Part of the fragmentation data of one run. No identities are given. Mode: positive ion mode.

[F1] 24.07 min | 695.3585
184.111|436
311.367|254
489.534|115
594.649|158
595.748|122
597.660|126
601.495|144
607.394|153
608.520|127
619.587|209
635.495|879
636.629|261
637.539|290
639.500|257
659.610|223
661.648|168
662.704|141
664.983|132
676.716|300
677.597|969
678.591|690
687.003|1000

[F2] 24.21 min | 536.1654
133.086|65
147.065|28
149.045|511
167.055|158
177.112|21
221.084|91
223.063|101
225.042|40
239.094|67
281.051|558
299.061|1000
326.965|42
341.017|78
344.976|210
355.069|29
359.028|155
415.036|451
417.856|24
476.870|22
503.107|31

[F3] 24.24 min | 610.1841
149.045|433
167.055|137
184.073|50
221.084|486
225.042|60
239.094|304
266.999|102
268.977|38
281.051|255
285.009|894
292.202|38
299.061|470
326.965|28
339.038|34
344.976|149
355.069|1000
359.028|27
400.984|237
415.036|91
418.995|192

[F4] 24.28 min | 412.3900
129.074|93
239.244|131
269.293|312
273.142|205
287.300|89
291.302|91
301.297|126
311.281|81
313.321|71
325.297|69
339.390|106
340.340|71
353.371|196
355.368|138
357.290|299
363.364|225
366.387|103
367.285|479
377.251|129
381.380|179
395.396|1000
396.398|211

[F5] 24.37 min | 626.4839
283.302|240
514.493|101
608.518|84
609.588|1000
610.495|21

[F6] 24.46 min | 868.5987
227.204|1000
303.253|29
431.348|36
475.400|24
487.435|50
531.484|32
683.761|87
781.778|27
783.635|26
850.709|104
851.704|685

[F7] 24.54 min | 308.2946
111.139|67
119.073|24
124.125|38
138.116|44
147.086|43
150.148|38
161.178|38
164.123|105
168.162|82
178.194|68
180.217|98
182.209|85
194.247|135
206.170|150
208.157|130
209.188|49
220.163|165
248.261|55
289.252|29
290.280|505
291.204|67
308.292|1000

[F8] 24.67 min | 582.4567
283.329|216
524.718|26
525.343|80
526.318|496
527.306|62
564.725|99
565.543|1000

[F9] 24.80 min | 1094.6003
297.299|26
341.260|121
493.393|327
569.397|47
625.369|397
678.523|27
777.561|1000
778.548|45
813.825|22
838.628|64
853.641|45
909.640|590
1006.597|21
1014.971|28
1031.682|28
1036.698|24
1062.879|23
1065.220|30
1076.820|42

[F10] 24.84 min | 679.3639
184.073|1000
185.077|110
309.278|37

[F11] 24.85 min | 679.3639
184.004|1000
184.961|89
309.257|189
423.269|44
441.385|28
491.502|67
505.434|80
533.548|29
567.552|89
604.664|31
605.608|32
618.771|28
619.553|65
621.443|183
631.730|30
633.504|28
635.676|28
643.588|27
647.632|49
660.592|181
661.515|495
662.591|281

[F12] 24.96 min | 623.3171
565.442|94
566.334|787
567.338|1000
568.169|20
605.588|36

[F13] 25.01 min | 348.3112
133.033|206
134.106|169
141.130|69
151.101|819
152.134|360
179.145|116
194.188|135
236.257|75
247.304|76
271.193|72
288.165|234
290.335|101
292.161|84
302.143|84
303.196|96
304.378|75
305.374|82
306.274|86
313.197|396
330.362|1000
331.262|989
332.100|71

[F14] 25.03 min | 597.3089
295.236|81
340.227|284
341.238|325
353.367|75
369.197|90
397.305|73
452.278|94
453.403|80
499.122|88
509.412|96
521.384|94
523.337|84
537.502|387
539.300|230
541.308|256
545.575|75
551.526|78
561.422|146
565.459|150
578.612|293
579.559|1000
580.441|182

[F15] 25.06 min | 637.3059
184.073|21
337.024|61
393.086|150
469.117|40
525.180|366
581.242|1000
637.305|159

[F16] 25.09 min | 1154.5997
371.347|201
582.388|283
738.876|269
739.716|287
785.739|180
819.150|187
870.541|279
892.810|303
902.721|226
904.054|178
985.574|272
1009.879|195
1054.008|202
1067.600|350
1091.083|215
1097.024|326
1111.408|270
1119.950|182
1124.969|404
1132.333|175
1136.982|413
1137.811|1000

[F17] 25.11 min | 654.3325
309.323|84
310.318|142
311.374|50
389.356|21
486.538|49
500.609|22
501.542|46
515.591|21
542.506|186
582.724|29
596.661|27
597.667|44
598.510|35
623.704|20
635.861|61
636.621|552
637.519|1000

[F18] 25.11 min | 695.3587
98.997|54
123.117|168
124.119|73
167.040|50
184.073|1000
185.076|116
267.071|57
283.263|98
287.705|51
309.277|97
324.216|164
325.219|217
371.219|148
372.220|183
457.195|179
557.436|264
621.391|138
622.304|69

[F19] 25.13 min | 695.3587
184.060|125
325.262|155
371.411|192
439.341|136
507.438|116
510.544|113
557.387|181
571.587|122
597.700|151
608.503|113
621.510|339
622.466|151
635.638|281
636.630|119
637.561|315
639.436|110
649.567|152
651.620|131
659.595|173
676.714|334
677.548|1000
678.554|423

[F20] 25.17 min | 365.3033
96.981|78
123.042|70
151.145|41
191.139|27
243.243|26
253.222|66
263.329|31
267.185|25
277.258|38
281.340|28
291.293|48
295.368|35
305.215|62
307.290|95
309.255|95
319.383|38
323.294|27
329.254|96
333.356|25
347.311|789
348.312|103
365.305|1000

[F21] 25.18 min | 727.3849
109.102|43
118.122|34
120.967|53
146.982|121
184.073|782
185.076|44
283.261|34
369.183|254
382.145|35
395.120|72
396.119|51
398.137|34
543.401|222
543.498|72
544.405|175
557.206|106
606.553|68
613.268|853
628.539|60
668.487|36
669.330|1000
719.156|36

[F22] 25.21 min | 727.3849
184.152|24
628.694|79
629.637|34
643.472|28
667.565|188
668.752|160
669.494|1000
670.379|47
671.547|22
691.648|28
708.620|44
709.587|118
710.574|20

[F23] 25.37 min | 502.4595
140.121|54
251.246|38
281.083|38
363.376|418
364.376|32
377.289|82
389.461|81
390.410|1000
391.445|60
415.130|20
467.371|27
484.409|115
485.450|263
493.782|28

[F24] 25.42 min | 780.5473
171.083|324
199.126|25
227.147|1000
227.901|29
309.357|24
431.293|25
475.332|24
487.306|56
597.573|28
721.590|60
722.567|24
745.620|23
761.806|24
762.791|117
763.579|565
764.255|23
771.386|25

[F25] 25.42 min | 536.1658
147.066|35
149.045|602
167.055|206
221.084|98
223.063|84
225.043|71
239.094|71
281.051|578
299.062|1000
326.965|61
341.017|72
344.976|323
355.070|24
359.028|133
415.036|188
417.856|23

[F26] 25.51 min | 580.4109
376.323|23
496.454|1000
497.331|29
524.442|213
525.290|146
562.507|37

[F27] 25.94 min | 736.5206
171.109|363
199.168|48
227.175|1000
227.926|37
309.352|20
431.405|22
487.473|21
654.601|131
677.539|21
687.649|24
702.646|21
718.661|172
719.573|879

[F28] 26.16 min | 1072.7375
227.171|1000
255.213|63
271.246|47
331.328|54
349.298|39
419.200|43
491.194|59
531.406|49
547.554|42
557.440|44
601.516|56
645.538|58
657.667|40
679.686|40
707.635|42
788.699|42
857.896|45
954.810|35
987.865|40
1029.820|82
1055.042|166
1055.896|703

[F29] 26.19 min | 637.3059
337.023|64
393.086|154
469.117|38
525.179|368
581.241|1000
637.303|137

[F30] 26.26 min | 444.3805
123.112|59
275.208|48
304.373|72
310.325|67
311.291|91
312.262|84
318.279|55
325.390|118
342.292|48
356.358|56
359.217|63
370.426|48
381.328|127
384.249|143
385.352|69
388.298|185
398.471|51
409.327|170
412.368|78
416.385|48
426.324|1000
427.365|893

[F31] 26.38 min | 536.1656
147.065|24
149.045|492
167.055|154
221.084|103
223.063|90
225.043|36
239.095|66
281.051|574
299.061|1000
326.965|41
341.017|79
344.976|192
355.070|23
359.028|158
415.036|473
503.107|32

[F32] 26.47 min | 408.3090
206.179|29
220.221|175
221.167|827
222.156|234
248.266|98
249.193|312
250.173|1000
251.160|34
266.181|739
267.169|63
278.204|35
294.268|79
334.340|99
348.356|32
350.396|25
362.316|780
363.390|63
389.438|140
390.381|335
391.396|61
406.358|361

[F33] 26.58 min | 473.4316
244.207|103
307.302|81
347.297|86
361.289|58
375.442|73
385.453|81
389.312|77
399.329|133
413.402|76
415.431|148
416.340|66
417.243|597
418.250|68
429.371|60
431.444|61
437.405|56
438.461|91
442.777|72
445.358|94
455.381|1000
456.433|463
464.768|55

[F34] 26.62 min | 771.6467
263.257|196
357.167|185
386.331|210
467.325|187
487.506|266
489.335|264
670.536|219
673.683|603
695.495|212
697.559|263
699.986|214
709.895|283
711.687|514
712.769|403
713.692|501
728.830|268
735.566|215
736.484|232
740.580|208
753.702|1000
754.614|771
762.903|554

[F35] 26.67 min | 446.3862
244.168|61
245.245|48
297.309|137
334.266|45
345.232|112
346.333|249
361.228|50
373.366|39
383.293|42
386.321|43
387.372|31
388.409|58
390.399|55
410.782|63
411.418|53
414.387|30
416.444|40
427.410|57
428.437|611
429.330|431
430.149|1000
431.056|46

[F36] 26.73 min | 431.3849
131.107|37
149.137|53
163.178|82
173.126|188
191.184|52
209.024|224
211.177|72
228.235|133
244.153|932
245.206|91
312.347|1000
318.979|423
320.050|60
320.948|865
321.921|54
333.357|33
341.147|41
343.123|268
371.232|49
386.327|72
413.341|575
414.462|91

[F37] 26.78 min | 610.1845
149.045|161
167.055|49
221.084|245
225.043|28
239.094|151
266.998|29
281.051|123
285.009|271
299.061|211
344.976|46
355.069|1000
400.984|102
415.036|105
418.995|73
489.055|25

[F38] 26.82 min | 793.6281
467.540|156
509.317|144
523.552|199
528.374|128
549.680|131
606.676|411
607.658|310
608.694|887
653.012|201
661.657|194
695.884|131
717.724|224
719.699|174
731.664|118
732.704|120
733.785|478
735.663|279
749.452|233
750.731|149
775.824|1000
776.830|357
785.344|192

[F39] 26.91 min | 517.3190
249.280|50
251.103|107
253.181|60
311.331|82
355.314|93
356.442|97
377.329|249
391.396|352
417.486|62
429.426|78
441.260|73
443.371|78
455.527|42
457.408|104
459.549|116
461.468|129
471.516|103
473.335|86
481.574|104
485.473|85
499.447|1000
500.439|133

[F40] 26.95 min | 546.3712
278.171|52
362.364|32
406.723|29
414.324|27
417.298|37
434.175|36
455.386|50
459.441|146
461.189|44
469.510|48
470.406|37
484.434|27
486.519|83
487.442|161
488.469|93
510.666|113
511.587|84
514.503|41
527.620|146
528.514|322
529.463|1000
538.036|53

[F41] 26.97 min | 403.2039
291.167|49
329.156|59
347.176|1000
384.423|23
385.343|101

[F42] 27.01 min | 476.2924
195.187|48
364.387|23
385.290|34
420.405|29
431.434|22
441.347|379
457.510|68
458.505|159
459.387|1000
460.079|34

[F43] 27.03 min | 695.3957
102.128|1000
184.073|75
353.187|74
581.279|158
637.341|517
695.395|76

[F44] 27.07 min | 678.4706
184.071|1000
184.816|49
227.242|61
618.624|22
643.531|29
660.486|107
661.546|296
670.241|145

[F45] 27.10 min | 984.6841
199.125|153
227.182|1000
243.200|37
271.337|34
331.297|50
359.359|51
459.366|58
487.433|46
503.328|30
531.425|32
619.619|21
635.411|31
769.634|22
899.688|34
926.940|23
948.812|38
957.626|26
966.485|48
967.732|478

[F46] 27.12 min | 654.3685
297.280|65
311.257|44
368.333|35
519.208|28
542.445|51
560.507|32
569.357|31
578.548|60
582.337|96
583.034|91
594.464|58
595.484|108
596.585|140
597.504|118
598.387|534
599.331|61
619.523|60
622.520|38
636.370|183
637.414|1000
638.308|51
645.583|60

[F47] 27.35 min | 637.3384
147.117|55
165.031|144
229.099|24
239.083|23
241.062|78
297.125|115
337.024|99
353.188|1000
393.086|382
449.149|50
469.115|46
525.166|183
525.229|187
581.216|350
581.292|751

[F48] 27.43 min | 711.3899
309.364|81
310.317|105
323.366|73
432.841|72
505.495|78
579.472|77
603.808|77
613.663|170
617.599|104
626.485|89
627.536|75
637.406|336
648.578|92
651.590|306
652.771|176
653.480|1000
667.647|160
675.913|90
679.727|90
692.500|265
693.536|548
694.497|206

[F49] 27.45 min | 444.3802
307.354|72
318.322|466
321.346|49
325.365|135
345.314|79
356.426|50
359.334|56
371.455|67
384.177|177
385.384|98
386.398|62
388.344|95
398.383|81
401.484|53
408.728|71
409.407|76
415.403|49
426.351|725
427.347|1000
428.371|67
429.243|59
436.009|64

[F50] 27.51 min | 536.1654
104.107|24
147.065|27
149.045|549
167.055|180
221.084|96
223.063|106
225.043|46
239.094|71
281.051|593
299.062|1000
326.966|53
341.018|83
344.976|250
355.069|25
359.028|154
415.036|422

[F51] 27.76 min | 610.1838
149.045|166
167.055|52
221.084|241
225.043|28
239.094|153
266.998|26
281.051|116
285.009|265
299.061|219
344.976|47
355.069|1000
400.984|95
415.036|99
418.995|77
489.054|25

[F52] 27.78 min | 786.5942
133.086|102
184.073|439
311.294|1000

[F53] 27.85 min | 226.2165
150.120|133
166.117|229
167.189|531
168.134|25
173.135|191
191.184|396
192.221|32
208.232|1000
209.172|597
209.992|50

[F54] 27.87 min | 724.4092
523.447|99
561.389|114
599.763|171
600.578|175
604.573|98
625.698|318
626.793|519
633.634|120
637.519|96
639.661|101
648.607|97
663.453|127
664.558|175
665.744|394
666.641|168
680.633|119
689.739|218
705.809|261
706.599|1000
707.465|536
708.777|119
715.282|182

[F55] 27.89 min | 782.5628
311.323|199
723.639|110
764.675|69
765.676|1000

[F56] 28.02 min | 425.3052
140.183|34
211.125|144
237.273|24
238.244|44
267.220|483
303.375|52
313.318|26
315.238|25
321.296|134
323.286|1000
324.229|24
325.302|41
341.301|32
351.381|70
365.385|64
367.345|29
369.306|468
381.401|377
389.370|51
397.396|150
407.447|610
408.476|55

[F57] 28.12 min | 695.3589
102.128|1000
104.923|73
110.876|59
146.982|74
184.073|448
217.053|60
227.135|54
311.293|171
312.297|132
369.184|88
396.979|62
397.021|52
442.876|54
474.424|61
481.244|77
555.322|117
583.322|68
586.390|55
593.375|117
611.389|80
639.319|89
639.390|92

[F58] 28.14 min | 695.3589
311.366|91
367.317|75
537.413|87
565.419|156
580.676|68
593.547|261
598.628|86
601.541|75
608.255|93
621.501|138
634.586|117
635.571|296
637.468|256
639.484|385
649.817|120
650.697|76
651.551|68
658.799|67
659.595|80
677.499|1000
678.652|281
686.343|75

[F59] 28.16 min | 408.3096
123.052|109
135.955|207
220.199|226
221.245|718
222.187|157
249.230|204
250.171|577
266.177|394
273.310|141
294.269|107
295.283|98
305.284|71
334.413|79
348.325|84
350.406|77
352.335|73
362.323|584
372.290|125
373.297|58
389.383|275
390.358|1000
391.409|291

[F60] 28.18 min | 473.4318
225.117|135
237.153|112
251.196|68
323.289|67
325.199|60
342.334|95
347.282|108
361.268|83
385.306|92
389.188|72
399.322|77
413.383|220
414.426|68
415.340|89
417.271|525
427.453|88
429.380|183
431.459|65
438.281|79
441.387|63
455.432|1000
456.363|652

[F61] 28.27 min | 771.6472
184.158|107
315.221|126
484.524|109
567.451|117
631.408|140
641.360|140
659.589|143
673.675|352
674.922|216
677.592|108
686.630|271
695.567|110
697.694|104
711.566|299
712.608|259
713.752|334
725.833|142
727.593|263
735.523|180
736.650|209
753.680|1000
754.684|531

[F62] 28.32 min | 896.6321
199.156|612
227.180|1000
227.977|36
271.319|23
459.430|53
487.505|73
531.420|46
711.756|46
809.746|49
861.856|26
878.805|89
879.794|409

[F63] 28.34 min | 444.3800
175.143|75
202.187|61
223.273|69
242.296|75
254.192|70
257.302|427
318.384|186
359.350|80
364.373|42
384.400|181
386.396|96
387.109|90
388.375|588
391.246|64
400.353|157
403.360|47
409.480|241
416.387|66
417.137|50
425.424|151
426.501|1000
427.431|883

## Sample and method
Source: Homo sapiens
Acquired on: LTQ Orbitrap Velos
Method: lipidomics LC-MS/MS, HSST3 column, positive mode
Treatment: mock infection (control)
Material: primary lung fibroblasts
Time: 36 h
Title: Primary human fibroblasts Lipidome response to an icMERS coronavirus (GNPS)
